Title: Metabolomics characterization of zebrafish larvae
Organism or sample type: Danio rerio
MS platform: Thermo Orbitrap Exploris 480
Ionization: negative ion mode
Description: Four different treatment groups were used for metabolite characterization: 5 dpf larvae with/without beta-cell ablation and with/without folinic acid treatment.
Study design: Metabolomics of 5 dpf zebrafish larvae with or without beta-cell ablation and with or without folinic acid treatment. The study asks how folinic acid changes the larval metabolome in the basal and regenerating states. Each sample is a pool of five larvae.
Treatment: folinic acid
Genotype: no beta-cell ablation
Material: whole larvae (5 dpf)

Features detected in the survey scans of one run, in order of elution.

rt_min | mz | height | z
0.09 | 93.021 | 7.0e4 | -
0.18 | 126.965 | 3.9e5 | -
0.18 | 93.021 | 9.2e4 | -
0.35 | 126.965 | 3.5e5 | -
0.35 | 120.032 | 2.0e5 | -
0.37 | 202.069 | 4.8e4 | -
0.68 | 126.965 | 3.6e5 | -
0.68 | 93.021 | 9.7e4 | -
0.68 | 80.002 | 5.8e4 | -
0.69 | 120.032 | 1.8e5 | -
0.85 | 126.965 | 4.0e5 | -
0.85 | 202.091 | 7.8e4 | 1
0.85 | 202.091 | 6.8e4 | 1
0.89 | 93.021 | 6.0e4 | -
1.01 | 93.021 | 8.2e4 | -
1.02 | 120.032 | 2.4e5 | -
1.02 | 80.002 | 5.2e4 | -
1.09 | 121.029 | 3.4e5 | 1
1.09 | 127.001 | 2.2e5 | -
1.09 | 121.033 | 1.5e5 | -
1.09 | 101.024 | 9.7e4 | -
1.09 | 425.103 | 5.9e4 | -
1.09 | 73.029 | 5.8e4 | -
1.10 | 135.895 | 2.8e5 | -
1.10 | 144.923 | 2.7e5 | -
1.10 | 134.047 | 2.5e5 | -
1.10 | 114.934 | 1.8e5 | -
1.10 | 137.024 | 1.5e5 | -
1.10 | 105.019 | 1.2e5 | -
1.10 | 123.902 | 1.1e5 | -
1.10 | 153.869 | 1.1e5 | -
1.10 | 119.017 | 1.0e5 | -
1.10 | 137.892 | 1.0e5 | -
1.10 | 101.061 | 9.4e4 | -
1.10 | 132.900 | 8.8e4 | -
1.10 | 94.981 | 8.5e4 | -
1.10 | 155.866 | 7.5e4 | -
1.10 | 125.900 | 5.5e4 | -
1.10 | 205.160 | 5.4e4 | -
1.10 | 156.001 | 5.2e4 | -
1.11 | 179.038 | 1.9e5 | -
1.11 | 227.202 | 1.8e5 | 1
1.11 | 85.004 | 1.7e5 | -
1.11 | 118.927 | 7.7e4 | -
1.11 | 98.025 | 5.9e4 | -
1.11 | 847.626 | 4.9e4 | -
1.12 | 338.795 | 5.0e5 | -
1.12 | 337.796 | 4.9e5 | -
1.12 | 240.871 | 4.5e5 | -
1.12 | 334.798 | 3.9e5 | 1
1.12 | 238.870 | 3.3e5 | -
1.12 | 237.871 | 3.2e5 | -
1.12 | 160.935 | 3.1e5 | -
1.12 | 234.872 | 2.7e5 | -
1.12 | 239.871 | 1.7e5 | -
1.12 | 382.843 | 1.7e5 | -
1.12 | 380.842 | 1.3e5 | -
1.12 | 282.252 | 1.2e5 | -
1.12 | 253.217 | 9.3e4 | -
1.12 | 159.939 | 9.1e4 | -
1.12 | 238.913 | 8.7e4 | -
1.12 | 256.820 | 6.5e4 | -
1.12 | 280.785 | 6.4e4 | -
1.12 | 199.170 | 6.1e4 | -
1.12 | 96.009 | 5.9e4 | -
1.12 | 180.860 | 5.6e4 | -
1.12 | 177.860 | 5.4e4 | -
1.14 | 339.796 | 3.3e5 | -
1.14 | 91.004 | 1.5e5 | -
1.14 | 448.869 | 4.9e4 | -
1.15 | 832.607 | 1.4e5 | -
1.15 | 379.843 | 1.2e5 | -
1.15 | 846.623 | 9.2e4 | -
1.16 | 281.249 | 5.7e5 | -
1.16 | 265.075 | 3.6e5 | 1
1.16 | 93.009 | 2.2e5 | -
1.16 | 79.030 | 2.1e5 | -
1.16 | 118.918 | 1.3e5 | -
1.16 | 150.042 | 9.9e4 | -
1.16 | 188.952 | 7.9e4 | -
1.16 | 378.842 | 7.4e4 | -
1.16 | 384.845 | 7.3e4 | 1
1.16 | 450.869 | 7.1e4 | -
1.16 | 202.090 | 5.4e4 | -
1.17 | 169.834 | 4.2e5 | -
1.17 | 182.989 | 3.6e5 | -
1.17 | 167.837 | 3.2e5 | -
1.17 | 191.108 | 2.4e5 | -
1.17 | 171.832 | 2.3e5 | -
1.17 | 104.043 | 1.7e5 | -
1.17 | 376.844 | 9.2e4 | -
1.17 | 279.233 | 7.0e4 | -
1.17 | 162.982 | 6.1e4 | -
1.17 | 161.914 | 6.0e4 | -
1.18 | 381.843 | 9.0e4 | -
1.18 | 218.964 | 7.0e4 | -
1.18 | 173.829 | 5.4e4 | -
1.18 | 196.903 | 5.3e4 | -
1.18 | 343.798 | 4.9e4 | -
1.20 | 165.023 | 1.4e5 | -
1.21 | 172.958 | 2.9e5 | -
1.21 | 186.031 | 2.6e5 | 1
1.21 | 120.032 | 2.1e5 | -
1.21 | 195.906 | 1.6e5 | 1
1.21 | 232.925 | 1.0e5 | -
1.21 | 304.979 | 9.1e4 | -
1.21 | 833.610 | 8.6e4 | -
1.21 | 244.985 | 7.3e4 | -
1.21 | 228.994 | 5.8e4 | -
1.24 | 251.059 | 3.4e5 | -
1.24 | 187.024 | 1.4e5 | -
1.24 | 241.031 | 9.7e4 | -
1.24 | 118.927 | 7.0e4 | -
1.24 | 99.023 | 6.4e4 | -
1.24 | 328.045 | 6.1e4 | -
1.24 | 190.949 | 5.6e4 | -
1.28 | 137.986 | 6.4e4 | -
1.29 | 79.030 | 4.2e5 | -
1.32 | 80.002 | 9.0e4 | -
1.33 | 103.015 | 6.1e4 | -
1.33 | 344.040 | 5.9e4 | -
1.35 | 88.004 | 4.1e5 | -
1.35 | 175.001 | 6.7e4 | -
1.37 | 115.040 | 6.5e4 | -
1.39 | 112.986 | 4.4e5 | -
1.39 | 100.934 | 2.3e5 | -
1.39 | 117.929 | 2.3e5 | -
1.39 | 109.986 | 1.2e5 | -
1.39 | 115.004 | 8.2e4 | -
1.39 | 118.927 | 6.0e4 | -
1.43 | 236.953 | 3.6e5 | -
1.43 | 829.608 | 1.7e5 | -
1.43 | 202.965 | 1.5e5 | -
1.43 | 174.982 | 8.8e4 | -
1.43 | 279.039 | 6.6e4 | -
1.43 | 304.034 | 5.8e4 | -
1.43 | 237.953 | 5.7e4 | -
1.43 | 149.995 | 5.6e4 | -
1.43 | 229.069 | 5.2e4 | -
1.43 | 305.018 | 5.1e4 | -
1.43 | 192.911 | 4.9e4 | -
1.44 | 79.030 | 4.5e5 | -
1.44 | 104.025 | 3.1e5 | -
1.44 | 95.025 | 2.5e5 | -
1.48 | 202.090 | 5.2e4 | -
1.51 | 100.961 | 5.5e4 | -
1.53 | 79.030 | 4.9e5 | -
1.53 | 104.025 | 3.3e5 | 1
1.53 | 100.934 | 1.9e5 | -
1.53 | 118.927 | 6.5e4 | -
1.53 | 202.066 | 5.5e4 | -
1.54 | 173.004 | 1.5e5 | -
1.54 | 171.027 | 1.5e5 | -
1.55 | 102.010 | 1.5e5 | -
1.56 | 110.000 | 6.6e4 | -
1.57 | 95.025 | 2.3e5 | -
1.57 | 100.934 | 1.8e5 | -
1.57 | 248.060 | 6.6e4 | -
1.57 | 118.927 | 5.9e4 | -
1.62 | 112.986 | 4.4e5 | -
1.62 | 95.025 | 2.0e5 | -
1.62 | 160.999 | 7.4e4 | -
1.64 | 208.935 | 1.9e5 | -
1.64 | 210.932 | 9.9e4 | -
1.64 | 830.611 | 9.7e4 | -
1.65 | 120.032 | 2.0e5 | -
1.65 | 202.091 | 5.5e4 | -
1.68 | 79.030 | 4.2e5 | -
1.70 | 145.973 | 1.0e5 | -
1.70 | 277.060 | 5.2e4 | -
1.70 | 277.007 | 4.9e4 | -
1.71 | 117.929 | 2.2e5 | -
1.71 | 130.957 | 1.1e5 | -
1.76 | 104.025 | 4.2e5 | -
1.76 | 102.010 | 2.5e5 | -
1.76 | 298.943 | 1.7e5 | -
1.76 | 254.962 | 1.0e5 | -
1.76 | 137.986 | 8.3e4 | -
1.77 | 79.030 | 5.8e5 | -
1.77 | 440.070 | 5.5e5 | 1
1.77 | 426.055 | 1.8e5 | -
1.77 | 229.991 | 8.9e4 | -
1.77 | 453.066 | 7.4e4 | -
1.77 | 301.627 | 7.1e4 | -
1.78 | 416.995 | 3.6e5 | -
1.78 | 463.050 | 2.7e5 | -
1.78 | 124.002 | 1.4e5 | -
1.79 | 210.064 | 1.8e5 | -
1.79 | 109.986 | 1.8e5 | -
1.79 | 199.996 | 1.1e5 | -
1.79 | 77.015 | 8.5e4 | -
1.79 | 296.119 | 8.1e4 | -
1.81 | 98.949 | 1.4e5 | -
1.81 | 79.956 | 5.8e4 | -
1.81 | 287.036 | 5.4e4 | -
1.82 | 203.057 | 3.2e5 | -
1.82 | 120.032 | 3.2e5 | -
1.82 | 180.046 | 1.2e5 | -
1.82 | 215.038 | 1.1e5 | -
1.82 | 251.969 | 9.2e4 | -
